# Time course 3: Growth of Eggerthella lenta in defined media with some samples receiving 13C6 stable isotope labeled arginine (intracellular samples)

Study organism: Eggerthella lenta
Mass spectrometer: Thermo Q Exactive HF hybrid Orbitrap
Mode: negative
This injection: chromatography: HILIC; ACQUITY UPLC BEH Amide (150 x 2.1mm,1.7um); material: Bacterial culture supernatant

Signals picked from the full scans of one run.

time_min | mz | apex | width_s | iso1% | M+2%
6.73 | 162.8424 | 4.8e5 | 4 | - | -
6.73 | 182.8712 | 2.9e5 | 6 | - | -
6.73 | 94.9251 | 2.7e5 | 4 | - | -
6.73 | 166.8356 | 2.6e5 | 4 | 17 | 44
6.74 | 91.0037 | 2.9e6 | 2 | - | -
6.74 | 164.8393 | 4.8e5 | 5 | - | -
6.74 | 92.9280 | 3.9e5 | 4 | - | -
6.75 | 216.8537 | 2.7e5 | 4 | 21 | -
6.76 | 205.8397 | 6.1e6 | 6 | - | -
6.76 | 207.8368 | 6.0e6 | 7 | - | -
6.76 | 116.9285 | 3.1e6 | 5 | - | -
6.76 | 100.9336 | 2.0e6 | 4 | - | -
6.76 | 209.8338 | 2.0e6 | 6 | - | -
6.76 | 125.8731 | 7.1e5 | 5 | - | -
6.76 | 197.8572 | 6.4e5 | 4 | - | -
6.76 | 197.7547 | 6.2e5 | 4 | - | -
6.76 | 163.8469 | 5.5e5 | 6 | - | -
6.76 | 161.8498 | 5.1e5 | 6 | - | -
6.76 | 195.7587 | 4.8e5 | 4 | - | -
6.76 | 127.8702 | 4.5e5 | 6 | - | -
6.76 | 117.9287 | 3.1e5 | 5 | - | -
6.77 | 134.8947 | 9.5e6 | 3 | - | -
6.77 | 136.8917 | 3.3e6 | 3 | - | -
6.77 | 91.0037 | 2.6e6 | 4 | - | -
6.77 | 163.8974 | 1.6e6 | 6 | - | -
6.77 | 215.8685 | 1.6e6 | 2 | - | -
6.77 | 135.8948 | 1.1e6 | 3 | - | -
6.77 | 217.8655 | 1.0e6 | 2 | - | -
6.77 | 173.9262 | 9.6e5 | 3 | - | -
6.77 | 119.9075 | 9.5e5 | 7 | - | -
6.77 | 299.8661 | 6.9e5 | 2 | - | -
6.77 | 297.8691 | 6.0e5 | 2 | - | -
6.77 | 165.8944 | 5.6e5 | 6 | - | -
6.77 | 108.9019 | 5.0e5 | 3 | - | -
6.77 | 132.9001 | 4.9e5 | 3 | - | -
6.77 | 261.8924 | 4.6e5 | 2 | - | -
6.77 | 110.8989 | 3.9e5 | 3 | - | -
6.77 | 277.0152 | 3.4e5 | 3 | - | -
6.77 | 263.8894 | 3.3e5 | 2 | - | -
6.77 | 129.9363 | 2.9e5 | 3 | - | -
